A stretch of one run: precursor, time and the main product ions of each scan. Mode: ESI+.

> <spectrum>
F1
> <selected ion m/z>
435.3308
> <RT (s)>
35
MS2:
mz[435.329]=95;mz[418.235]=5;
mz[418.217]=7;mz[418.203]=3;
mz[399.293]=2;mz[376.259]=100;
mz[375.251]=1;mz[375.105]=2;
mz[375.041]=1;mz[357.285]=4;
mz[353.084]=2;mz[302.179]=3;
mz[293.175]=2;mz[292.203]=3;
mz[284.144]=1;mz[229.004]=2;
mz[209.132]=1;mz[136.086]=4;
mz[135.087]=1;mz[120.086]=5;
mz[119.084]=5;mz[59.064]=3
//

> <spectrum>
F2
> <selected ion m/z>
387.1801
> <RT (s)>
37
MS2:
mz[369.176]=2;mz[331.131]=100;
mz[330.092]=1;mz[327.075]=2;
mz[281.099]=2;mz[275.067]=12;
mz[267.121]=5;mz[231.077]=6;
mz[227.046]=4;mz[181.025]=1;
mz[175.014]=41;mz[147.066]=1;
mz[129.056]=2;mz[121.065]=11;
mz[119.049]=2;mz[105.070]=90;
mz[103.056]=2;mz[93.070]=2;
mz[83.050]=3;mz[79.055]=2;
mz[77.039]=2;mz[69.036]=1
//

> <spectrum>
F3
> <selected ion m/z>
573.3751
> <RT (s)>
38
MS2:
mz[573.373]=100;mz[513.308]=13;
mz[513.259]=7;mz[513.238]=35;
mz[513.181]=39;mz[513.152]=3;
mz[495.272]=5;mz[495.237]=3;
mz[453.232]=8;mz[453.160]=12;
mz[431.235]=2;mz[198.146]=4;
mz[198.131]=24;mz[181.097]=5;
mz[91.055]=6
//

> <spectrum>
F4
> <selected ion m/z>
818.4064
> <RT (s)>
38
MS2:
mz[432.238]=39;mz[415.209]=100;
mz[404.208]=12;mz[397.186]=5;
mz[387.226]=2;mz[387.197]=12;
mz[387.178]=15;mz[331.140]=2;
mz[331.121]=2;mz[281.159]=2;
mz[281.131]=5;mz[281.118]=3;
mz[147.063]=2;mz[135.079]=6;
mz[119.083]=13
//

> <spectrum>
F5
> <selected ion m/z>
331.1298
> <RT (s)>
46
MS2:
mz[331.129]=100;mz[314.146]=22;
mz[313.258]=3;mz[313.143]=3;
mz[296.224]=6;mz[275.063]=19;
mz[269.043]=7;mz[254.991]=10;
mz[252.994]=18;mz[227.045]=3;
mz[206.094]=6;mz[205.078]=4;
mz[176.987]=16;mz[175.014]=39;
mz[174.989]=4;mz[150.027]=11;
mz[149.022]=17;mz[100.987]=4;
mz[98.985]=57;mz[92.058]=7;
mz[91.062]=4;mz[91.053]=8
//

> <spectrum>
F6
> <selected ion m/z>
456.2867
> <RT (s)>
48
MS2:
mz[456.288]=98;mz[439.340]=85;
mz[438.180]=5;mz[421.354]=29;
mz[421.328]=81;mz[403.321]=100;
mz[402.340]=5;mz[396.222]=7;
mz[396.114]=5;mz[385.310]=33;
mz[375.323]=35;mz[357.319]=11;
mz[303.232]=7;mz[295.201]=4;
mz[291.860]=13;mz[291.230]=4;
mz[289.212]=9;mz[279.232]=6;
mz[263.202]=6;mz[183.141]=5;
mz[181.175]=5;mz[88.113]=43
//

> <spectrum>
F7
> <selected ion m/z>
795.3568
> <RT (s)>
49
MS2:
mz[795.347]=65;mz[777.237]=4;
mz[764.677]=8;mz[735.338]=7;
mz[735.296]=16;mz[735.259]=10;
mz[733.240]=8;mz[675.213]=2;
mz[409.282]=3;mz[409.203]=3;
mz[409.174]=100
//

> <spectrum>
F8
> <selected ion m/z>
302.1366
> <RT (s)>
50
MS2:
mz[302.138]=100;mz[285.238]=4;
mz[285.207]=5;mz[285.113]=5;
mz[274.107]=38;mz[267.236]=8;
mz[267.194]=3;mz[246.075]=69;
mz[241.229]=3;mz[235.173]=2;
mz[228.069]=4;mz[200.067]=11;
mz[181.982]=2;mz[180.978]=2;
mz[173.137]=1;mz[163.074]=26;
mz[145.100]=2;mz[144.084]=2;
mz[121.104]=2;mz[119.087]=1;
mz[109.105]=2;mz[105.033]=11
//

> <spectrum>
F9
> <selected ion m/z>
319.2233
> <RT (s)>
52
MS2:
mz[319.227]=100;mz[302.240]=14;
mz[284.272]=12;mz[266.276]=6;
mz[266.259]=8;mz[263.142]=4;
mz[258.960]=14;mz[214.953]=18;
mz[196.941]=2;mz[98.980]=4;
mz[93.070]=1;mz[83.089]=1;
mz[81.072]=4
//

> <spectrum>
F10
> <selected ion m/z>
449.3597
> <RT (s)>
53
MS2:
mz[449.360]=65;mz[431.349]=48;
mz[413.335]=19;mz[413.315]=4;
mz[403.361]=3;mz[403.344]=11;
mz[395.314]=7;mz[393.102]=28;
mz[393.084]=100;mz[389.348]=4;
mz[389.333]=5;mz[387.357]=7;
mz[385.332]=4;mz[337.021]=50;
mz[303.223]=5;mz[263.225]=3;
mz[261.002]=7;mz[260.987]=6;
mz[239.048]=3;mz[231.212]=5;
mz[199.148]=5;mz[83.047]=5
//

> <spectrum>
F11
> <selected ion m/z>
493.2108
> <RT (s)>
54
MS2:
mz[476.297]=73;mz[457.374]=27;
mz[451.169]=71;mz[451.141]=40;
mz[439.365]=35;mz[437.147]=35;
mz[433.148]=92;mz[433.121]=9;
mz[420.214]=26;mz[395.102]=100;
mz[347.277]=31;mz[331.130]=74;
mz[310.888]=7;mz[165.030]=5;
mz[131.084]=19
//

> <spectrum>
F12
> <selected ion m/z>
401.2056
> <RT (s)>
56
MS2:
mz[401.208]=90;mz[383.338]=31;
mz[355.300]=7;mz[341.133]=16;
mz[341.088]=100;mz[340.934]=10;
mz[339.046]=6;mz[318.163]=6;
mz[300.149]=27;mz[299.145]=10;
mz[296.971]=9;mz[296.955]=25;
mz[296.930]=9;mz[296.873]=15;
mz[280.948]=9;mz[240.133]=64;
mz[239.134]=59;mz[194.920]=24;
mz[121.072]=4;mz[89.116]=20;
mz[88.113]=59;mz[59.064]=89
//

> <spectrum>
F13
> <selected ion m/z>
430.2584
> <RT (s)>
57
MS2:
mz[430.259]=100;mz[413.313]=1;
mz[413.272]=8;mz[412.297]=2;
mz[395.322]=2;mz[384.332]=2;
mz[377.299]=1;mz[369.965]=3;
mz[342.009]=1;mz[333.291]=5;
mz[329.003]=6;mz[310.181]=1;
mz[263.237]=3;mz[189.167]=11;
mz[163.166]=1;mz[133.109]=5;
mz[115.075]=3;mz[102.129]=3;
mz[88.114]=89;mz[88.089]=1
//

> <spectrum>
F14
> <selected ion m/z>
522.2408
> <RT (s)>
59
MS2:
mz[522.248]=36;mz[505.374]=1;
mz[505.224]=42;mz[503.608]=1;
mz[479.216]=6;mz[466.195]=2;
mz[466.182]=1;mz[449.200]=2;
mz[449.149]=100;mz[399.139]=3;
mz[393.116]=4;mz[393.087]=32;
mz[385.167]=2;mz[337.023]=12;
mz[265.106]=4;mz[260.985]=3;
mz[129.056]=2;mz[119.047]=1;
mz[105.070]=4
//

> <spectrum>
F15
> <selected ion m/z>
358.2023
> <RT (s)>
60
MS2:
mz[341.315]=2;mz[341.211]=2;
mz[341.171]=2;mz[341.093]=100;
mz[323.250]=2;mz[313.151]=8;
mz[309.200]=3;mz[297.997]=2;
mz[265.061]=2;mz[257.011]=3;
mz[256.964]=57;mz[229.042]=5;
mz[228.087]=2;mz[214.952]=5;
mz[205.079]=2;mz[165.073]=2;
mz[154.930]=3;mz[152.062]=8;
mz[149.024]=3;mz[133.098]=2;
mz[98.973]=4;mz[91.052]=5
//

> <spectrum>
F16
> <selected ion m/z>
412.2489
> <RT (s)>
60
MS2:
mz[412.251]=100;mz[395.331]=9;
mz[395.279]=9;mz[395.260]=21;
mz[394.313]=3;mz[377.302]=46;
mz[359.288]=26;mz[352.235]=11;
mz[352.165]=7;mz[352.033]=13;
mz[341.306]=3;mz[323.272]=3;
mz[311.180]=15;mz[262.142]=4;
mz[233.176]=4;mz[175.129]=10;
mz[173.132]=3;mz[111.087]=4;
mz[100.113]=79;mz[88.112]=3;
mz[83.086]=7;mz[55.057]=4
//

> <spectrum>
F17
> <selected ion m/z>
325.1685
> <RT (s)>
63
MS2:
mz[308.264]=5;mz[293.212]=1;
mz[283.164]=2;mz[266.143]=2;
mz[265.147]=100;mz[264.989]=1;
mz[264.309]=3;mz[242.149]=2;
mz[223.125]=2;mz[219.186]=1;
mz[208.175]=2;mz[204.935]=1;
mz[182.073]=1;mz[181.063]=3;
mz[161.134]=2;mz[140.023]=2;
mz[115.074]=2;mz[110.976]=1;
mz[88.114]=3;mz[81.074]=1;
mz[59.058]=2;mz[56.973]=2
//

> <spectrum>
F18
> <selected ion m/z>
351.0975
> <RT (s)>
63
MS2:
mz[351.100]=100;mz[333.267]=3;
mz[319.238]=2;mz[319.220]=9;
mz[309.200]=2;mz[309.184]=3;
mz[309.149]=6;mz[291.160]=4;
mz[277.087]=37;mz[272.906]=2;
mz[268.109]=3;mz[259.070]=5;
mz[226.083]=3;mz[221.110]=2;
mz[221.098]=3;mz[216.957]=5;
mz[209.130]=3;mz[197.127]=6;
mz[193.062]=14;mz[165.078]=8;
mz[127.092]=2;mz[84.081]=3
//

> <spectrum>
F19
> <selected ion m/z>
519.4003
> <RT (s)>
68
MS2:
mz[519.406]=100;mz[502.318]=6;
mz[501.420]=7;mz[501.398]=30;
mz[501.320]=10;mz[483.377]=18;
mz[465.379]=8;mz[465.347]=3;
mz[459.277]=6;mz[459.255]=4;
mz[442.261]=4;mz[439.380]=13;
mz[422.342]=7;mz[393.103]=6;
mz[389.342]=4;mz[345.275]=8;
mz[343.271]=4;mz[323.277]=13;
mz[185.074]=13;mz[184.073]=58;
mz[125.000]=6;mz[104.108]=12
//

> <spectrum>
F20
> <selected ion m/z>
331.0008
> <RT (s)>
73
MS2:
mz[314.146]=31;mz[253.000]=44;
mz[205.085]=5;mz[177.000]=14;
mz[176.988]=37;mz[174.991]=53;
mz[150.023]=67;mz[149.022]=80;
mz[98.984]=100;mz[92.063]=13;
mz[91.056]=38
//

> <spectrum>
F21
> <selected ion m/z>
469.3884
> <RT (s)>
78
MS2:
mz[469.384]=100;mz[451.383]=8;
mz[433.397]=25;mz[433.361]=85;
mz[415.398]=10;mz[415.353]=83;
mz[405.364]=16;mz[397.340]=12;
mz[391.352]=2;mz[331.268]=9;
mz[299.286]=2;mz[291.233]=4;
mz[263.245]=4;mz[261.223]=4;
mz[205.198]=2;mz[193.152]=10;
mz[184.078]=3;mz[171.128]=5;
mz[97.106]=4;mz[97.062]=2;
mz[85.063]=2;mz[85.035]=8
//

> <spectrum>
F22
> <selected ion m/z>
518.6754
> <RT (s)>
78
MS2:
mz[501.405]=39;mz[500.383]=52;
mz[473.217]=13;mz[456.209]=100;
mz[455.199]=87;mz[455.174]=50;
mz[398.916]=12;mz[337.275]=11;
mz[319.196]=52;mz[313.275]=52
//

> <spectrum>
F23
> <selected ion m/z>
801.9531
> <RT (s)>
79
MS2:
mz[544.344]=10;mz[544.303]=3;
mz[543.337]=5;mz[542.323]=100;
mz[542.289]=2;mz[520.336]=30;
mz[484.229]=6;mz[483.253]=34;
mz[483.235]=8;mz[184.076]=2;
mz[146.982]=2;mz[104.120]=1;
mz[104.107]=7
//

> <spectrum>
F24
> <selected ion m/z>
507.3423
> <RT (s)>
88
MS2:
mz[496.336]=22;mz[490.252]=17;
mz[490.226]=100;mz[489.342]=15;
mz[459.245]=15;mz[456.183]=8;
mz[447.166]=10;mz[447.149]=13;
mz[443.406]=10;mz[405.299]=10;
mz[405.118]=8;mz[403.214]=8;
mz[387.221]=8;mz[383.143]=8;
mz[370.164]=9;mz[366.273]=9;
mz[365.199]=18;mz[364.150]=8;
mz[313.273]=9;mz[249.123]=8;
mz[249.106]=8;mz[184.065]=12
//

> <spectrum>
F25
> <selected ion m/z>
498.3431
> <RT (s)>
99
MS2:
mz[498.347]=100;mz[496.762]=1;
mz[480.336]=10;mz[478.332]=1;
mz[315.281]=1;mz[186.077]=5;
mz[185.076]=7;mz[184.073]=14;
mz[125.000]=1;mz[105.111]=1;
mz[104.108]=3;mz[86.098]=1
//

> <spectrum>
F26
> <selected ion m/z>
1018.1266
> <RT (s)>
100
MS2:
mz[1018.132]=100;mz[1014.882]=2;
mz[1014.530]=1;mz[1014.412]=1;
mz[955.556]=1;mz[955.524]=1;
mz[629.213]=1;mz[625.446]=1;
mz[544.342]=1;mz[523.372]=1;
mz[523.344]=1;mz[522.355]=10;
mz[519.319]=1;mz[518.324]=3;
mz[510.373]=1;mz[504.354]=1;
mz[497.337]=3;mz[496.340]=13;
mz[478.326]=2;mz[459.241]=1;
mz[184.074]=3;mz[104.107]=2
//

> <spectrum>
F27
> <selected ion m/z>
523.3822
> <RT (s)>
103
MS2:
mz[521.694]=5;mz[505.346]=55;
mz[446.273]=3;mz[340.292]=5;
mz[185.076]=29;mz[184.073]=100;
mz[125.000]=6;mz[105.110]=5;
mz[104.107]=18;mz[86.097]=4
//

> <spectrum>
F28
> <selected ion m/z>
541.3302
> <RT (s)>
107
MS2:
mz[541.330]=100;mz[524.443]=2;
mz[524.357]=1;mz[523.434]=9;
mz[511.796]=4;mz[506.425]=2;
mz[505.448]=1;mz[505.420]=4;
mz[504.344]=12;mz[504.287]=2;
mz[481.181]=2;mz[457.204]=5;
mz[445.283]=1;mz[393.168]=3;
mz[339.290]=4;mz[321.211]=2;
mz[281.241]=2;mz[240.101]=2;
mz[219.169]=2;mz[184.073]=2;
mz[162.946]=2;mz[104.108]=8
//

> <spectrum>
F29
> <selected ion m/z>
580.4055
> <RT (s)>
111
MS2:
mz[563.414]=1;mz[554.348]=1;
mz[545.431]=2;mz[545.405]=2;
mz[527.392]=2;mz[522.414]=1;
mz[522.353]=100;mz[520.278]=2;
mz[518.254]=1;mz[509.406]=2;
mz[504.343]=5;mz[457.200]=1;
mz[440.251]=18;mz[439.766]=2;
mz[439.749]=5;mz[439.314]=1;
mz[388.700]=2;mz[356.218]=4;
mz[355.221]=2;mz[325.217]=1;
mz[184.073]=34;mz[104.107]=2
//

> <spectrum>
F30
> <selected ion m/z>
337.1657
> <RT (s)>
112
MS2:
mz[337.168]=69;mz[335.151]=5;
mz[320.310]=4;mz[319.193]=100;
mz[253.075]=6;mz[239.057]=7;
mz[225.045]=3;mz[216.952]=6;
mz[211.031]=3;mz[199.028]=4;
mz[194.091]=3;mz[185.011]=14;
mz[170.997]=3;mz[170.990]=7;
mz[165.022]=3;mz[156.977]=6;
mz[153.025]=3;mz[151.068]=3;
mz[139.007]=3;mz[136.992]=3;
mz[122.974]=5;mz[110.973]=3
//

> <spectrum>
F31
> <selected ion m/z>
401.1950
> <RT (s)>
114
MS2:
mz[401.196]=100;mz[341.185]=4;
mz[341.096]=5;mz[341.082]=6;
mz[317.220]=2;mz[271.174]=1;
mz[229.162]=2
//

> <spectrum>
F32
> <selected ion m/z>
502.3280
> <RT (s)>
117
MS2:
mz[502.328]=100;mz[485.337]=2;
mz[485.288]=2;mz[459.241]=13;
mz[443.251]=39;mz[441.231]=1;
mz[399.239]=1;mz[104.115]=2;
mz[104.103]=3;mz[86.095]=1
//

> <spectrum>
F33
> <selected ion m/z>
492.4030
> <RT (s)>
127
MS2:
mz[492.401]=59;mz[475.409]=7;
mz[475.375]=98;mz[475.294]=100;
mz[474.375]=6;mz[473.799]=7;
mz[457.374]=15;mz[439.402]=4;
mz[439.353]=41;mz[433.159]=7;
mz[421.340]=6;mz[419.233]=59;
mz[415.361]=9;mz[397.094]=11;
mz[363.173]=64;mz[319.264]=4;
mz[307.108]=35;mz[303.227]=6;
mz[251.205]=21;mz[251.192]=10;
mz[251.045]=17;mz[223.165]=7
//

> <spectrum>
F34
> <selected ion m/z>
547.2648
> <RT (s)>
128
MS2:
mz[547.266]=100;mz[545.625]=4;
mz[529.448]=2;mz[529.423]=13;
mz[511.405]=5;mz[488.283]=55;
mz[487.314]=7;mz[487.292]=19;
mz[443.323]=9;mz[433.329]=10;
mz[415.318]=5;mz[397.322]=3;
mz[397.299]=1;mz[379.296]=4;
mz[364.288]=5;mz[348.159]=2;
mz[342.308]=20;mz[341.300]=4;
mz[263.117]=2;mz[146.978]=14;
mz[86.098]=2;mz[59.063]=13
//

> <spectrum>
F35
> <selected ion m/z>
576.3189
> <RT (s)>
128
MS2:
mz[576.318]=100;mz[559.473]=2;
mz[559.384]=3;mz[558.458]=4;
mz[558.355]=1;mz[544.411]=4;
mz[541.469]=1;mz[540.449]=2;
mz[531.269]=2;mz[522.478]=3;
mz[516.345]=3;mz[516.316]=2;
mz[456.154]=6;mz[455.190]=2;
mz[453.189]=1;mz[453.168]=1;
mz[433.184]=2;mz[412.191]=2;
mz[412.165]=2;mz[320.191]=3;
mz[279.228]=1;mz[88.112]=32
//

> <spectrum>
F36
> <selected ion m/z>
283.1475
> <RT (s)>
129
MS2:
mz[266.108]=13;mz[265.249]=15;
mz[241.167]=11;mz[241.119]=15;
mz[227.092]=27;mz[224.106]=9;
mz[223.107]=23;mz[213.143]=4;
mz[182.090]=9;mz[171.023]=32;
mz[163.024]=6;mz[162.990]=12;
mz[155.103]=8;mz[155.076]=9;
mz[145.101]=4;mz[114.962]=100;
mz[102.983]=6;mz[102.968]=13;
mz[96.950]=17;mz[84.080]=7;
mz[69.071]=5;mz[55.056]=6
//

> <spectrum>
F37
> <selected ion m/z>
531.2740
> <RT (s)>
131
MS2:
mz[531.273]=100;mz[513.423]=1;
mz[513.377]=3;mz[513.335]=3;
mz[472.314]=17;mz[472.294]=5;
mz[472.273]=7;mz[471.168]=3;
mz[454.227]=3;mz[411.181]=3;
mz[397.196]=7;mz[342.306]=4;
mz[333.133]=2;mz[307.124]=4;
mz[289.145]=8;mz[235.154]=2;
mz[235.141]=4;mz[135.075]=2;
mz[133.074]=2;mz[133.065]=8;
mz[119.085]=39;mz[104.108]=2
//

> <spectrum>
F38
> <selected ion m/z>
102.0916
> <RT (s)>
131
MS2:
mz[102.093]=64;mz[74.097]=1;
mz[60.084]=6;mz[60.048]=100;
mz[58.068]=2
//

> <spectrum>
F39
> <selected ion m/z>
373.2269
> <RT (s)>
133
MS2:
mz[373.223]=18;mz[356.292]=10;
mz[356.189]=8;mz[356.118]=10;
mz[355.213]=29;mz[338.279]=32;
mz[332.179]=5;mz[313.207]=2;
mz[295.228]=3;mz[295.193]=100;
mz[284.263]=7;mz[264.247]=4;
mz[264.234]=16;mz[263.238]=3;
mz[246.233]=8;mz[246.126]=2;
mz[245.238]=4;mz[245.228]=6;
mz[164.160]=3;mz[137.136]=6
//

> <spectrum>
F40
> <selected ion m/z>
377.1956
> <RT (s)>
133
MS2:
mz[377.198]=100;mz[336.220]=8;
mz[336.186]=9;mz[317.021]=8;
mz[295.192]=67;mz[294.260]=2;
mz[256.963]=31;mz[192.137]=2
//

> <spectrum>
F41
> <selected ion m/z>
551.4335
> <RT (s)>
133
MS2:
mz[551.440]=75;mz[533.469]=3;
mz[533.454]=6;mz[515.441]=2;
mz[491.321]=11;mz[295.233]=2;
mz[295.193]=100;mz[184.071]=1;
mz[120.089]=1;mz[59.059]=1
//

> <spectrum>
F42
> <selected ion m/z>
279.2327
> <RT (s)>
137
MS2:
mz[279.230]=27;mz[219.090]=18;
mz[219.049]=13;mz[205.088]=22;
mz[201.076]=2;mz[201.046]=61;
mz[191.146]=2;mz[183.043]=2;
mz[177.045]=3;mz[173.051]=5;
mz[171.038]=5;mz[159.032]=66;
mz[158.996]=30;mz[149.023]=100;
mz[137.132]=2;mz[133.020]=2;
mz[121.030]=6;mz[98.976]=94;
mz[95.088]=5;mz[93.036]=2;
mz[81.072]=5;mz[67.057]=2
//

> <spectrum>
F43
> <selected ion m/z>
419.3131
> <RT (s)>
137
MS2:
mz[419.312]=100;mz[401.350]=8;
mz[361.241]=2;mz[299.193]=14;
mz[298.964]=2;mz[293.189]=5;
mz[293.168]=11;mz[216.963]=2;
mz[205.086]=3;mz[149.034]=9;
mz[149.020]=20;mz[127.148]=5;
mz[85.104]=9;mz[71.089]=10;
mz[57.072]=7
//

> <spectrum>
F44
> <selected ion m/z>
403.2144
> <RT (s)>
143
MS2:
mz[403.216]=100;mz[362.244]=1;
mz[361.195]=1;mz[343.192]=3;
mz[321.238]=3;mz[321.207]=33;
mz[320.198]=9;mz[237.195]=1;
mz[121.101]=1;mz[111.012]=1;
mz[107.086]=1
//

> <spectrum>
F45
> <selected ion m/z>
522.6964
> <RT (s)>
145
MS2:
mz[505.429]=49;mz[504.417]=12;
mz[501.340]=12;mz[469.389]=95;
mz[459.233]=100;mz[403.199]=11;
mz[392.374]=22;mz[224.130]=8;
mz[184.071]=89;mz[125.002]=12;
mz[104.112]=11
//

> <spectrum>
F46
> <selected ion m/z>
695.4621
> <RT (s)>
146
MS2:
mz[695.461]=67;mz[661.214]=4;
mz[660.443]=11;mz[660.415]=5;
mz[635.456]=21;mz[635.430]=8;
mz[635.400]=5;mz[635.283]=4;
mz[635.257]=10;mz[634.424]=8;
mz[605.219]=6;mz[580.537]=12;
mz[554.876]=5;mz[554.833]=20;
mz[554.336]=100;mz[487.284]=5;
mz[447.213]=4;mz[262.078]=5;
mz[203.008]=5;mz[184.078]=7;
mz[104.105]=8;mz[59.063]=8
//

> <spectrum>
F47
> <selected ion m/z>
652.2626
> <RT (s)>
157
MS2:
mz[635.293]=93;mz[184.075]=100
//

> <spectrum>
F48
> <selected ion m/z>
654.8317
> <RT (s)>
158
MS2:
mz[654.832]=2;mz[638.309]=100;
mz[637.305]=75;mz[582.247]=33;
mz[581.242]=39;mz[526.182]=8;
mz[525.180]=12;mz[469.119]=2;
mz[394.094]=1;mz[393.086]=4;
mz[337.024]=4
//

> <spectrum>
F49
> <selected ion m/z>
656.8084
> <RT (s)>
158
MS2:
mz[656.811]=23;mz[654.341]=11;
mz[654.298]=2;mz[648.301]=4;
mz[640.310]=26;mz[639.313]=66;
mz[638.299]=7;mz[637.304]=100;
mz[584.260]=6;mz[583.249]=26;
mz[582.251]=5;mz[582.232]=3;
mz[581.241]=36;mz[528.192]=2;
mz[527.184]=6;mz[526.188]=5;
mz[525.177]=7;mz[469.108]=1;
mz[395.090]=1;mz[393.073]=2;
mz[338.034]=1;mz[337.020]=4
//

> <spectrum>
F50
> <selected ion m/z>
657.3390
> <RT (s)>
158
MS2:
mz[657.335]=30;mz[655.346]=1;
mz[654.338]=1;mz[648.792]=1;
mz[640.313]=100;mz[639.341]=1;
mz[639.309]=4;mz[638.311]=16;
mz[637.307]=14;mz[584.247]=32;
mz[583.247]=9;mz[582.251]=5;
mz[581.238]=5;mz[528.187]=6;
mz[527.187]=4;mz[526.192]=2;
mz[525.178]=3;mz[339.027]=2;
mz[337.023]=1
//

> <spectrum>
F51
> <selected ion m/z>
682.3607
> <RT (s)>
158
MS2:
mz[682.362]=100;mz[680.182]=1;
mz[637.305]=18;mz[581.299]=1;
mz[581.242]=11;mz[525.190]=3;
mz[393.081]=1;mz[337.014]=1
//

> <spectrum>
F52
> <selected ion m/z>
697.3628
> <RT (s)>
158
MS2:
mz[697.367]=6;mz[638.305]=1;
mz[637.304]=100;mz[581.242]=38;
mz[525.175]=11;mz[469.117]=1;
mz[393.086]=2;mz[337.024]=2
//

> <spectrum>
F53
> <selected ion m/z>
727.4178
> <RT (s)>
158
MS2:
mz[727.424]=100;mz[697.295]=27;
mz[697.254]=1;mz[683.318]=7;
mz[659.323]=7;mz[659.299]=20;
mz[656.785]=4;mz[656.295]=7;
mz[638.335]=1;mz[638.309]=4;
mz[637.298]=4;mz[581.240]=9;
mz[525.202]=4;mz[325.089]=2;
mz[90.118]=2;mz[89.119]=8;
mz[88.114]=13
//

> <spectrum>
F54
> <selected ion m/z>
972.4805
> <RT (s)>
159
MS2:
mz[972.483]=17;mz[655.331]=2;
mz[654.329]=23;mz[638.310]=7;
mz[637.305]=100;mz[581.241]=17;
mz[525.177]=3
//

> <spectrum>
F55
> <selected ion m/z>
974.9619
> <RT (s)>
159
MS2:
mz[974.960]=55;mz[966.437]=1;
mz[744.261]=1;mz[660.287]=5;
mz[660.257]=2;mz[659.284]=86;
mz[657.172]=2;mz[656.802]=2;
mz[656.328]=1;mz[654.332]=14;
mz[641.347]=2;mz[640.310]=3;
mz[639.317]=5;mz[638.350]=3;
mz[638.310]=9;mz[638.280]=2;
mz[637.303]=100;mz[635.269]=2;
mz[582.235]=2;mz[581.272]=2;
mz[581.245]=12;mz[525.186]=3
//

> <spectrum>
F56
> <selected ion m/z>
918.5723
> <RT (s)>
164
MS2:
mz[918.584]=64;mz[858.374]=1;
mz[858.332]=3;mz[773.363]=2;
mz[637.312]=100;mz[581.301]=2;
mz[581.245]=17;mz[581.211]=1;
mz[525.188]=3;mz[525.163]=3;
mz[282.284]=1
//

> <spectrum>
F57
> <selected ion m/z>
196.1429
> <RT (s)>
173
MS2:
mz[196.144]=23;mz[155.016]=4;
mz[154.977]=88;mz[154.098]=9;
mz[151.099]=2;mz[136.036]=5;
mz[131.963]=4;mz[119.081]=7;
mz[113.990]=4;mz[113.950]=100;
mz[112.067]=3;mz[112.053]=6;
mz[71.942]=16;mz[69.972]=1;
mz[69.967]=3;mz[69.961]=8;
mz[54.941]=6
//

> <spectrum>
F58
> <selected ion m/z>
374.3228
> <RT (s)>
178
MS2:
mz[374.320]=49;mz[357.301]=92;
mz[357.192]=3;mz[339.289]=100;
mz[333.140]=6;mz[291.139]=3;
mz[283.263]=14;mz[272.943]=5;
mz[271.936]=6;mz[265.252]=66;
mz[247.244]=23;mz[149.132]=7;
mz[137.136]=3;mz[135.116]=9;
mz[121.104]=9;mz[109.102]=3;
mz[98.974]=4;mz[97.104]=5;
mz[95.087]=6;mz[93.071]=5;
mz[81.072]=4;mz[69.072]=4
//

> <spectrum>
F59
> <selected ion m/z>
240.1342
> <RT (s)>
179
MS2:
mz[240.135]=100;mz[223.155]=3;
mz[223.119]=1;mz[198.947]=1;
mz[198.124]=4;mz[198.089]=7;
mz[197.094]=1;mz[195.123]=2;
mz[181.097]=1;mz[181.017]=1;
mz[180.979]=3;mz[177.054]=3;
mz[157.970]=2;mz[156.079]=3;
mz[155.119]=2;mz[149.022]=5;
mz[127.086]=55;mz[114.031]=2;
mz[105.035]=1;mz[102.097]=1;
mz[85.041]=29;mz[84.082]=2
//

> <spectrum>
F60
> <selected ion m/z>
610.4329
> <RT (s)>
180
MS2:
mz[610.430]=100;mz[593.482]=2;
mz[593.392]=3;mz[575.475]=3;
mz[557.377]=12;mz[550.232]=3;
mz[547.472]=4;mz[490.329]=3;
mz[482.377]=6;mz[441.375]=4;
mz[434.368]=10;mz[433.372]=2;
mz[417.371]=49;mz[415.041]=2;
mz[400.983]=2;mz[355.067]=14;
mz[281.055]=2;mz[267.003]=2;
mz[221.089]=3;mz[175.076]=2;
mz[167.069]=2;mz[151.074]=21
//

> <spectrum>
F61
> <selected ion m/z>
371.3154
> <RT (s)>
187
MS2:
mz[371.312]=100;mz[354.371]=14;
mz[354.345]=20;mz[354.300]=20;
mz[354.203]=16;mz[330.243]=73;
mz[329.241]=13;mz[271.961]=25;
mz[266.997]=21;mz[241.174]=24;
mz[147.064]=13;mz[129.075]=16;
mz[129.057]=35;mz[111.042]=17;
mz[101.061]=22;mz[101.025]=33;
mz[101.019]=12;mz[88.111]=21;
mz[73.049]=9;mz[71.084]=13;
mz[59.063]=10;mz[57.073]=8
//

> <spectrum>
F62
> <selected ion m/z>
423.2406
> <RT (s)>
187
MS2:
mz[406.353]=14;mz[405.386]=9;
mz[405.361]=9;mz[388.276]=20;
mz[382.225]=40;mz[363.222]=20;
mz[341.196]=100;mz[340.226]=10;
mz[340.193]=8;mz[323.225]=19;
mz[237.115]=5;mz[223.096]=7;
mz[199.033]=11;mz[187.024]=5;
mz[185.022]=6;mz[181.053]=6;
mz[171.000]=5;mz[170.985]=7;
mz[167.039]=12;mz[158.998]=9;
mz[145.096]=6;mz[124.073]=5
//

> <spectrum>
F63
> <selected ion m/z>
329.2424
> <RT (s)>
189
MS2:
mz[329.242]=100;mz[312.277]=3;
mz[311.175]=2;mz[273.254]=3;
mz[271.268]=2;mz[270.145]=1;
mz[252.998]=15;mz[250.994]=7;
mz[215.020]=1;mz[176.989]=12;
mz[174.991]=18;mz[125.095]=1;
mz[99.031]=1;mz[98.985]=42;
mz[83.079]=1;mz[71.086]=2;
mz[57.074]=1
//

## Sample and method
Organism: Homo sapiens
Material: plasma
Study: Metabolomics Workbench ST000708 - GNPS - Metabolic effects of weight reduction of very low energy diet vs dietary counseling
